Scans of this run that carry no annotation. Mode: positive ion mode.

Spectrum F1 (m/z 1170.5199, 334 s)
767.347 ... 5
487.238 ... 13
345.106 ... 4
326.160 ... 16
325.166 ... 100
290.149 ... 7
289.135 ... 6
283.063 ... 6
271.123 ... 4
163.085 ... 25
163.036 ... 5
145.073 ... 17
127.057 ... 7

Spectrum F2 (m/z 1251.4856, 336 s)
959.927 ... 5
957.035 ... 5
887.114 ... 5
866.642 ... 6
866.061 ... 5
798.790 ... 6
650.311 ... 5
649.311 ... 6
613.334 ... 8
595.210 ... 6
510.238 ... 6
488.236 ... 6
487.247 ... 19
463.148 ... 7
416.228 ... 6
367.077 ... 6
361.234 ... 5
339.107 ... 5
326.168 ... 21
325.212 ... 6
325.165 ... 100
324.101 ... 8
274.137 ... 5
163.084 ... 15
145.070 ... 10

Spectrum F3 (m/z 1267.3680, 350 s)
1169.496 ... 5
1169.446 ... 5
1071.475 ... 6
847.318 ... 4
846.310 ... 9
845.308 ... 37
749.311 ... 6
748.321 ... 21
747.316 ... 59
650.324 ... 10
649.321 ... 44
586.241 ... 4
585.239 ... 21
521.151 ... 26
488.249 ... 15
487.242 ... 51
425.162 ... 4
424.162 ... 16
423.158 ... 100
326.171 ... 12
325.165 ... 89
289.138 ... 5
262.085 ... 5
261.077 ... 52
163.085 ... 12

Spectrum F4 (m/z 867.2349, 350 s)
461.111 ... 5
445.144 ... 21
348.154 ... 12
347.151 ... 100
261.078 ... 5

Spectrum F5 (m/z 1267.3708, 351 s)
845.311 ... 9
748.318 ... 8
747.315 ... 26
650.325 ... 5
649.323 ... 20
585.239 ... 8
521.149 ... 12
488.245 ... 9
487.241 ... 34
424.163 ... 8
423.157 ... 58
326.170 ... 15
325.165 ... 100
289.137 ... 5
261.078 ... 65
163.085 ... 16
145.072 ... 8

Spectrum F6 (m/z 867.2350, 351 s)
445.142 ... 23
348.154 ... 13
347.150 ... 100
344.144 ... 6
261.082 ... 5
163.085 ... 4

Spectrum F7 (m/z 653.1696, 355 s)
561.102 ... 6
559.097 ... 28
542.975 ... 5
506.221 ... 12
479.126 ... 5
462.116 ... 8
461.115 ... 82
423.165 ... 4
404.703 ... 4
369.089 ... 5
347.183 ... 6
347.147 ... 15
345.143 ... 9
344.142 ... 100
338.954 ... 5
325.173 ... 4
263.109 ... 7
261.082 ... 28
260.181 ... 6
225.054 ... 6
213.045 ... 4
208.121 ... 6
163.087 ... 11
146.077 ... 7
145.073 ... 21
127.060 ... 7
99.000 ... 12

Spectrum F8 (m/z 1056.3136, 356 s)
846.306 ... 6
845.300 ... 12
749.320 ... 5
748.315 ... 8
747.314 ... 32
650.330 ... 9
649.326 ... 21
585.235 ... 8
521.150 ... 14
489.246 ... 4
488.244 ... 9
487.243 ... 42
424.160 ... 14
423.158 ... 73
326.168 ... 12
325.164 ... 100
263.079 ... 4
262.084 ... 7
261.077 ... 80
225.050 ... 5
163.086 ... 11
145.074 ... 9

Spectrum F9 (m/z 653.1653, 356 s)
623.187 ... 7
559.108 ... 20
541.128 ... 4
506.731 ... 10
506.221 ... 12
481.140 ... 5
479.128 ... 12
462.109 ... 14
461.111 ... 86
425.187 ... 6
347.144 ... 6
346.141 ... 4
345.142 ... 6
344.145 ... 100
263.103 ... 7
261.079 ... 13
253.110 ... 4
225.054 ... 5
191.077 ... 5
163.085 ... 17
145.072 ... 21
127.057 ... 13
115.058 ... 7
99.001 ... 17

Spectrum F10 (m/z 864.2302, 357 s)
785.271 ... 13
555.222 ... 6
507.230 ... 6
506.714 ... 10
506.219 ... 23
461.119 ... 5
446.142 ... 6
445.143 ... 53
424.164 ... 4
423.156 ... 21
348.152 ... 10
347.150 ... 100
344.144 ... 13
326.167 ... 6
325.163 ... 50
262.085 ... 6
261.079 ... 54
225.053 ... 7
163.084 ... 11
145.074 ... 8
98.998 ... 4

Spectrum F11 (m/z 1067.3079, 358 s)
868.294 ... 6
867.294 ... 26
846.312 ... 5
845.312 ... 19
769.303 ... 9
748.324 ... 8
747.313 ... 25
650.326 ... 6
649.322 ... 24
585.236 ... 10
521.147 ... 14
488.247 ... 9
487.243 ... 27
451.217 ... 6
446.147 ... 7
445.144 ... 42
424.160 ... 9
423.157 ... 80
348.156 ... 4
347.150 ... 24
326.167 ... 14
325.165 ... 100
289.140 ... 5
262.083 ... 6
261.079 ... 55
163.084 ... 17
145.072 ... 8
99.003 ... 5

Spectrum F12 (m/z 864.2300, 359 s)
785.269 ... 9
769.300 ... 6
559.102 ... 8
555.222 ... 5
506.721 ... 8
506.218 ... 17
487.244 ... 8
461.113 ... 8
446.146 ... 6
445.144 ... 51
423.158 ... 15
348.151 ... 13
347.151 ... 100
344.141 ... 11
326.169 ... 7
325.165 ... 38
262.083 ... 5
261.079 ... 61
225.054 ... 4
163.085 ... 13
145.073 ... 11
127.060 ... 4
98.998 ... 5

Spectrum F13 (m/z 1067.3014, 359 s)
868.314 ... 7
867.300 ... 28
846.319 ... 6
845.312 ... 27
769.299 ... 10
748.323 ... 12
747.318 ... 30
650.326 ... 9
649.323 ... 31
585.240 ... 13
521.149 ... 25
488.250 ... 9
487.244 ... 40
446.150 ... 12
445.147 ... 53
425.168 ... 8
424.164 ... 13
423.158 ... 85
347.152 ... 35
327.171 ... 6
326.166 ... 16
325.167 ... 100
279.091 ... 5
262.083 ... 10
261.078 ... 72
225.051 ... 7
163.085 ... 19
145.073 ... 12

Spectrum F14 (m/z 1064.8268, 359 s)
973.472 ... 5
868.283 ... 11
867.296 ... 32
846.311 ... 6
845.311 ... 18
769.304 ... 13
748.318 ... 15
747.316 ... 48
650.324 ... 8
649.320 ... 30
585.225 ... 7
521.155 ... 20
488.245 ... 11
487.243 ... 48
445.146 ... 54
424.169 ... 10
423.157 ... 100
416.945 ... 5
347.152 ... 23
327.174 ... 8
326.170 ... 14
325.166 ... 97
289.139 ... 6
262.084 ... 6
261.079 ... 96
225.051 ... 5
163.089 ... 13
145.075 ... 9

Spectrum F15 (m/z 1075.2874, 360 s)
885.262 ... 12
884.269 ... 18
883.260 ... 57
867.297 ... 19
785.276 ... 29
766.795 ... 15
766.278 ... 13
747.309 ... 17
717.292 ... 28
668.797 ... 14
668.302 ... 13
649.318 ... 14
559.097 ... 11
555.719 ... 16
555.216 ... 23
506.721 ... 13
506.222 ... 27
487.242 ... 25
461.119 ... 21
445.143 ... 32
424.158 ... 12
423.157 ... 80
347.147 ... 11
326.166 ... 13
325.162 ... 100
261.079 ... 78
163.085 ... 15
98.997 ... 14

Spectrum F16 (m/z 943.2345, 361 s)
617.332 ... 5
519.307 ... 5
518.364 ... 4
515.753 ... 6
488.255 ... 5
487.230 ... 7
445.134 ... 6
432.247 ... 4
424.163 ... 4
423.154 ... 15
347.146 ... 15
327.159 ... 4
326.164 ... 7
325.164 ... 69
304.227 ... 5
289.132 ... 4
262.087 ... 10
261.186 ... 6
261.076 ... 100
253.106 ... 5
226.045 ... 5
225.049 ... 16
163.087 ... 61
147.074 ... 5
146.077 ... 6
145.073 ... 34
98.999 ... 10

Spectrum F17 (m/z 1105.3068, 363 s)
1071.484 ... 7
846.322 ... 19
845.308 ... 33
794.781 ... 6
748.320 ... 28
747.317 ... 44
650.311 ... 10
649.325 ... 19
586.290 ... 7
585.236 ... 16
522.158 ... 8
521.149 ... 34
489.246 ... 10
488.251 ... 16
487.246 ... 43
424.162 ... 23
423.155 ... 90
387.137 ... 6
347.148 ... 7
326.163 ... 21
325.166 ... 100
307.149 ... 6
289.147 ... 8
262.082 ... 9
261.079 ... 79
225.051 ... 8
145.071 ... 9
99.064 ... 7

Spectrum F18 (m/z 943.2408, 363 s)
919.234 ... 5
747.687 ... 5
732.103 ... 6
615.414 ... 4
559.378 ... 5
497.174 ... 5
488.274 ... 5
487.256 ... 16
423.153 ... 39
421.132 ... 5
416.931 ... 5
387.132 ... 8
347.139 ... 9
328.173 ... 5
327.181 ... 8
326.178 ... 11
325.167 ... 100
314.008 ... 5
289.137 ... 10
261.080 ... 90
226.060 ... 5
225.052 ... 8
196.994 ... 5
164.092 ... 5
163.086 ... 45
145.074 ... 62
128.062 ... 5
97.041 ... 7

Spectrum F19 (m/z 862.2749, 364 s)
786.270 ... 5
785.274 ... 24
559.104 ... 10
506.724 ... 7
506.227 ... 24
487.241 ... 5
461.112 ... 35
445.137 ... 5
425.189 ... 9
423.160 ... 20
363.123 ... 5
347.151 ... 50
344.145 ... 27
326.182 ... 7
325.167 ... 72
289.140 ... 5
261.078 ... 100
225.053 ... 20
163.085 ... 51
146.076 ... 4
145.072 ... 44
99.000 ... 16
97.044 ... 4

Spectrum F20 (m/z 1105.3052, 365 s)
1071.452 ... 6
911.395 ... 5
846.317 ... 9
845.313 ... 38
748.310 ... 9
747.322 ... 41
651.336 ... 9
650.331 ... 6
650.304 ... 5
649.326 ... 29
586.247 ... 7
585.237 ... 15
582.170 ... 5
522.149 ... 6
521.154 ... 13
518.348 ... 4
488.248 ... 12
487.245 ... 43
425.160 ... 7
424.162 ... 10
423.158 ... 74
405.148 ... 6
326.170 ... 10
325.168 ... 100
289.141 ... 10
261.081 ... 74
260.184 ... 7
163.089 ... 5

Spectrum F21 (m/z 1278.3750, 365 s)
1170.477 ... 8
1169.462 ... 14
1072.476 ... 7
1071.477 ... 7
975.491 ... 6
868.304 ... 18
867.296 ... 45
846.316 ... 17
845.300 ... 45
770.314 ... 8
769.295 ... 20
748.319 ... 23
747.317 ... 70
650.322 ... 12
649.327 ... 32
585.239 ... 10
521.154 ... 29
488.245 ... 11
487.248 ... 31
445.141 ... 23
423.159 ... 92
348.156 ... 6
347.148 ... 7
326.176 ... 9
325.162 ... 100
261.079 ... 75
225.057 ... 8
163.086 ... 19

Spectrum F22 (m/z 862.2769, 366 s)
786.285 ... 4
785.265 ... 21
668.804 ... 5
623.193 ... 6
559.099 ... 13
507.224 ... 5
506.729 ... 12
506.224 ... 27
487.248 ... 7
462.120 ... 5
461.114 ... 26
445.145 ... 9
423.160 ... 28
363.124 ... 9
347.151 ... 64
344.143 ... 27
326.158 ... 5
325.166 ... 54
289.141 ... 6
263.105 ... 5
262.086 ... 6
261.079 ... 100
225.052 ... 15
163.085 ... 32
145.073 ... 30
127.057 ... 8
98.999 ... 20
97.040 ... 5

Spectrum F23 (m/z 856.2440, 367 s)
769.299 ... 6
747.317 ... 6
649.336 ... 6
488.244 ... 7
487.244 ... 16
446.148 ... 8
445.150 ... 49
424.166 ... 5
423.159 ... 33
416.941 ... 5
349.155 ... 7
348.159 ... 4
347.151 ... 100
326.171 ... 9
325.167 ... 65
262.087 ... 5
261.080 ... 77
225.049 ... 8
163.087 ... 17
145.071 ... 16
127.060 ... 5
99.001 ... 7

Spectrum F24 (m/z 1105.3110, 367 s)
867.269 ... 5
847.334 ... 5
846.315 ... 5
845.312 ... 37
748.312 ... 9
747.316 ... 45
651.339 ... 6
649.319 ... 25
586.233 ... 4
585.238 ... 12
546.644 ... 4
521.147 ... 13
489.233 ... 8
487.243 ... 57
424.156 ... 10
423.158 ... 100
326.171 ... 7
325.166 ... 77
289.144 ... 6
261.079 ... 77
225.056 ... 9
145.075 ... 10
127.061 ... 8

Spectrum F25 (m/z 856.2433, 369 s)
769.299 ... 7
747.332 ... 6
649.326 ... 6
585.252 ... 4
521.157 ... 4
487.250 ... 12
481.017 ... 5
447.171 ... 6
446.147 ... 10
445.142 ... 88
424.166 ... 6
423.155 ... 35
416.929 ... 5
347.150 ... 100
327.172 ... 6
326.171 ... 5
325.165 ... 74
289.142 ... 5
262.081 ... 8
261.079 ... 92
225.050 ... 8
163.085 ... 19
145.072 ... 15
99.002 ... 5

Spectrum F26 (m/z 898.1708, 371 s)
702.246 ... 18
649.330 ... 10
638.170 ... 10
541.165 ... 10
540.161 ... 37
504.152 ... 8
487.238 ... 10
479.088 ... 15
477.081 ... 22
476.074 ... 49
423.156 ... 23
411.999 ... 9
378.081 ... 68
376.105 ... 11
360.070 ... 20
332.010 ... 47
326.174 ... 9
325.164 ... 79
315.012 ... 8
313.999 ... 29
289.044 ... 8
288.033 ... 10
276.045 ... 26
262.077 ... 9
261.080 ... 100
163.088 ... 43
145.072 ... 43
99.001 ... 17

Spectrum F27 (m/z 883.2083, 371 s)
785.258 ... 20
673.292 ... 4
560.098 ... 6
559.105 ... 28
542.138 ... 5
479.128 ... 13
476.071 ... 5
462.115 ... 10
461.175 ... 5
461.109 ... 100
363.128 ... 8
347.147 ... 17
327.149 ... 4
325.158 ... 6
280.055 ... 5
261.077 ... 7

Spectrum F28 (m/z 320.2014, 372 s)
304.185 ... 7
303.192 ... 18
292.177 ... 4
278.200 ... 5
262.173 ... 24
261.165 ... 100
260.205 ... 4
234.169 ... 4
233.164 ... 48
232.179 ... 5
219.115 ... 5
217.145 ... 10
217.076 ... 5
216.133 ... 37
210.129 ... 4
191.110 ... 4
189.136 ... 4
188.138 ... 14
180.097 ... 4
175.090 ... 5
157.113 ... 5
136.101 ... 10
113.090 ... 6
107.068 ... 4
98.078 ... 12

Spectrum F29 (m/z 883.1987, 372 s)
785.265 ... 23
767.281 ... 5
748.337 ... 4
560.165 ... 5
560.112 ... 6
559.098 ... 32
541.089 ... 10
496.328 ... 4
480.135 ... 5
479.125 ... 32
476.083 ... 6
470.116 ... 5
463.101 ... 10
462.112 ... 13
461.108 ... 100
443.111 ... 4
412.103 ... 4
383.083 ... 4
365.127 ... 5
363.121 ... 12
361.084 ... 5
347.149 ... 11
325.167 ... 9
317.054 ... 9
261.075 ... 5
145.073 ... 6
127.056 ... 5
98.999 ... 8

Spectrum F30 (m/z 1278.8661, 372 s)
1267.472 ... 7
1169.441 ... 13
1071.470 ... 13
868.307 ... 11
867.290 ... 47
846.316 ... 8
845.310 ... 27
811.399 ... 6
769.305 ... 11
748.321 ... 26
747.318 ... 53
650.328 ... 18
649.315 ... 37
585.241 ... 16
521.149 ... 22
489.241 ... 6
487.243 ... 48
446.147 ... 11
445.142 ... 33
424.159 ... 12
423.157 ... 100
347.145 ... 12
326.169 ... 19
325.164 ... 91
261.078 ... 73
163.087 ... 11
145.071 ... 9
99.000 ... 6

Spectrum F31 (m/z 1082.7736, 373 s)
900.248 ... 12
899.224 ... 11
898.233 ... 23
867.281 ... 10
822.769 ... 9
801.237 ... 13
800.243 ... 30
747.312 ... 13
657.361 ... 12
649.319 ... 18
574.066 ... 10
487.284 ... 13
487.243 ... 33
477.094 ... 13
476.082 ... 11
461.121 ... 10
446.148 ... 10
445.147 ... 20
424.149 ... 11
423.155 ... 63
347.158 ... 33
326.171 ... 11
325.162 ... 81
261.080 ... 100
225.051 ... 10
163.085 ... 23
145.072 ... 28
98.999 ... 17

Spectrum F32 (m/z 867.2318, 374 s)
461.107 ... 9
445.142 ... 17
348.155 ... 11
347.150 ... 100
344.141 ... 7
325.165 ... 5
261.082 ... 7
145.072 ... 5

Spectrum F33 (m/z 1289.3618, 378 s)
1207.428 ... 9
883.253 ... 13
869.319 ... 7
868.301 ... 23
867.296 ... 39
785.263 ... 11
769.306 ... 14
748.336 ... 6
747.322 ... 9
717.307 ... 14
668.300 ... 8
649.335 ... 7
506.209 ... 7
487.244 ... 16
461.116 ... 8
447.151 ... 10
446.148 ... 25
445.142 ... 100
423.163 ... 14
349.148 ... 7
348.154 ... 6
347.151 ... 59
325.168 ... 29
262.086 ... 8
261.081 ... 46
225.055 ... 9
163.084 ... 17
117.016 ... 6

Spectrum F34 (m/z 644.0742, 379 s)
445.147 ... 6
435.775 ... 6
423.163 ... 9
401.045 ... 6
383.039 ... 10
371.175 ... 7
349.162 ... 11
348.160 ... 7
347.152 ... 100
347.006 ... 6
326.164 ... 10
325.297 ... 9
311.991 ... 7
310.989 ... 9
303.055 ... 10
300.011 ... 6
286.205 ... 6
286.047 ... 7
261.088 ... 16
226.151 ... 9
225.050 ... 7
225.035 ... 6
189.122 ... 7
163.086 ... 11
154.106 ... 7
129.121 ... 9
127.058 ... 14
98.990 ... 7

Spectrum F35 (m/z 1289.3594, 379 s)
936.432 ... 7
929.873 ... 6
883.250 ... 14
869.290 ... 9
868.317 ... 14
867.286 ... 65
770.299 ... 8
769.296 ... 28
747.309 ... 16
668.283 ... 6
649.314 ... 12
521.159 ... 6
506.723 ... 7
487.236 ... 10
446.150 ... 20
445.145 ... 100
444.090 ... 7
424.166 ... 12
423.162 ... 30
347.295 ... 6
347.151 ... 75
344.682 ... 7
326.175 ... 6
325.168 ... 46
263.078 ... 7
261.079 ... 36
163.087 ... 33
98.996 ... 9

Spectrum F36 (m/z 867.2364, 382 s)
445.144 ... 21
348.155 ... 12
347.151 ... 100

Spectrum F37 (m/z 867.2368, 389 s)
446.145 ... 5
445.146 ... 16
349.153 ... 5
348.155 ... 19
347.152 ... 100

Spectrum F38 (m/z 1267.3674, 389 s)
1081.887 ... 6
1013.497 ... 6
913.305 ... 9
885.818 ... 6
845.300 ... 7
837.805 ... 7
748.341 ... 9
747.319 ... 33
650.333 ... 11
649.349 ... 19
585.232 ... 12
521.151 ... 14
488.731 ... 7
488.243 ... 9
487.239 ... 37
445.169 ... 6
424.164 ... 6
423.154 ... 70
390.191 ... 5
347.149 ... 8
345.007 ... 5
326.171 ... 7
325.166 ... 100
279.094 ... 5
265.185 ... 6
262.082 ... 8
261.077 ... 65
163.083 ... 13

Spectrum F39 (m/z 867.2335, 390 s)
446.147 ... 4
445.146 ... 28
348.162 ... 12
347.152 ... 100

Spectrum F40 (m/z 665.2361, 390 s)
622.132 ... 33
507.231 ... 5
505.218 ... 5
461.121 ... 11
461.094 ... 7
434.003 ... 6
404.293 ... 7
378.994 ... 5
350.084 ... 6
348.156 ... 10
347.148 ... 9
300.234 ... 7
299.030 ... 10
261.078 ... 5
254.147 ... 6
244.143 ... 12
243.139 ... 58
242.104 ... 5
226.133 ... 8
225.123 ... 100
225.049 ... 8
224.105 ... 6
163.097 ... 5
145.070 ... 10
132.085 ... 6
120.099 ... 5
112.071 ... 7
98.999 ... 9

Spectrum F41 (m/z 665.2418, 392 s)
646.446 ... 6
622.139 ... 25
466.223 ... 6
461.097 ... 19
414.747 ... 6
380.114 ... 7
348.169 ... 8
325.163 ... 6
276.029 ... 6
261.075 ... 11
247.089 ... 5
244.146 ... 9
243.135 ... 100
226.130 ... 14
225.124 ... 84
197.125 ... 5
170.107 ... 6
159.109 ... 4
148.082 ... 5
145.073 ... 16
123.854 ... 5
115.064 ... 5
109.043 ... 4
99.003 ... 10

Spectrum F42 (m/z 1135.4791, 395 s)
889.307 ... 5
704.713 ... 6
487.249 ... 11
446.154 ... 7
445.152 ... 4
354.210 ... 5
344.142 ... 7
327.173 ... 5
326.174 ... 15
325.164 ... 100
307.154 ... 5
289.141 ... 6
243.133 ... 6
229.915 ... 4
201.126 ... 4
163.087 ... 43
155.109 ... 8
148.938 ... 5
146.071 ... 10
145.073 ... 39

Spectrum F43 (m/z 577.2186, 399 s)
322.120 ... 5
313.998 ... 6
261.081 ... 23
244.141 ... 5
229.165 ... 7
225.049 ... 12
217.116 ... 14
163.086 ... 18
156.106 ... 10
155.107 ... 100
145.073 ... 24
127.058 ... 6
99.001 ... 37

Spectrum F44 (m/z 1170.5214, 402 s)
918.156 ... 5
781.705 ... 4
746.203 ... 6
713.094 ... 7
649.305 ... 9
574.864 ... 6
506.092 ... 4
487.253 ... 15
364.121 ... 7
361.302 ... 4
348.238 ... 6
326.169 ... 17
325.222 ... 5
325.164 ... 100
322.148 ... 6
309.138 ... 6
289.140 ... 6
271.134 ... 7
261.190 ... 5
261.093 ... 6
243.150 ... 4
205.102 ... 8
204.114 ... 4
163.089 ... 64
155.108 ... 11
154.943 ... 5
145.073 ... 8
127.060 ... 4

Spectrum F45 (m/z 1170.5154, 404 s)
1156.948 ... 5
1037.863 ... 5
803.340 ... 4
743.922 ... 5
626.123 ... 5
615.287 ... 5
556.171 ... 4
527.025 ... 4
488.243 ... 5
488.213 ... 5
487.251 ... 22
383.244 ... 4
325.169 ... 100
309.221 ... 9
305.147 ... 5
261.086 ... 5
243.137 ... 5
187.085 ... 5
179.167 ... 5
164.100 ... 5
163.086 ... 15
155.110 ... 11
145.074 ... 8
128.062 ... 4

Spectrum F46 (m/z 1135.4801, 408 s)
487.243 ... 10
326.167 ... 6
325.166 ... 100
289.137 ... 10
163.086 ... 43
146.077 ... 5
145.072 ... 22
127.057 ... 5

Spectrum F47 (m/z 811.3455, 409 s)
641.970 ... 6
617.164 ... 5
578.249 ... 5
540.981 ... 7
487.258 ... 6
470.284 ... 5
392.152 ... 6
349.141 ... 5
345.204 ... 6
327.180 ... 10
326.169 ... 13
325.167 ... 82
291.959 ... 6
289.142 ... 16
273.131 ... 5
266.146 ... 5
259.128 ... 6
253.035 ... 6
223.103 ... 5
186.112 ... 6
163.085 ... 100
155.105 ... 6
146.077 ... 5
145.072 ... 93
127.062 ... 45
112.069 ... 6
100.858 ... 5
97.045 ... 6

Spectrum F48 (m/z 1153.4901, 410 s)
1133.613 ... 5
1050.960 ... 5
1000.746 ... 5
851.043 ... 4
803.177 ... 7
788.417 ... 7
746.041 ... 6
740.248 ... 5
737.859 ... 5
680.684 ... 6
613.409 ... 6
595.121 ... 5
501.947 ... 4
487.241 ... 12
425.123 ... 5
357.231 ... 6
326.168 ... 33
325.165 ... 100
302.224 ... 6
295.159 ... 4
289.138 ... 16
278.064 ... 5
163.085 ... 64
155.100 ... 5
152.075 ... 5
145.074 ... 24
127.059 ... 8
109.047 ... 6

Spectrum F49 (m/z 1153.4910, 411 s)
807.812 ... 6
720.222 ... 5
709.073 ... 7
671.318 ... 5
652.213 ... 4
487.278 ... 6
487.237 ... 14
471.301 ... 4
452.226 ... 5
451.228 ... 4
348.259 ... 5
327.171 ... 6
326.168 ... 10
325.166 ... 100
307.142 ... 6
303.161 ... 6
289.142 ... 5
279.051 ... 5
271.127 ... 4
253.128 ... 4
164.090 ... 6
163.087 ... 24
145.072 ... 22

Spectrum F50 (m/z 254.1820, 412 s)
241.148 ... 6
219.136 ... 5
196.152 ... 14
195.212 ... 5
195.145 ... 100
194.165 ... 11
167.149 ... 7
155.106 ... 10
141.112 ... 5
108.100 ... 10
95.063 ... 7

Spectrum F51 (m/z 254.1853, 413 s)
196.148 ... 17
195.144 ... 100
168.158 ... 8
167.148 ... 18
129.126 ... 4
125.088 ... 5

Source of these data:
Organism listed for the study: Colostethus panamansis
Mass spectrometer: maXis
Sample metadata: extract: ethyl acetate; setting: dorsal skin; medium: R2A broth
Study: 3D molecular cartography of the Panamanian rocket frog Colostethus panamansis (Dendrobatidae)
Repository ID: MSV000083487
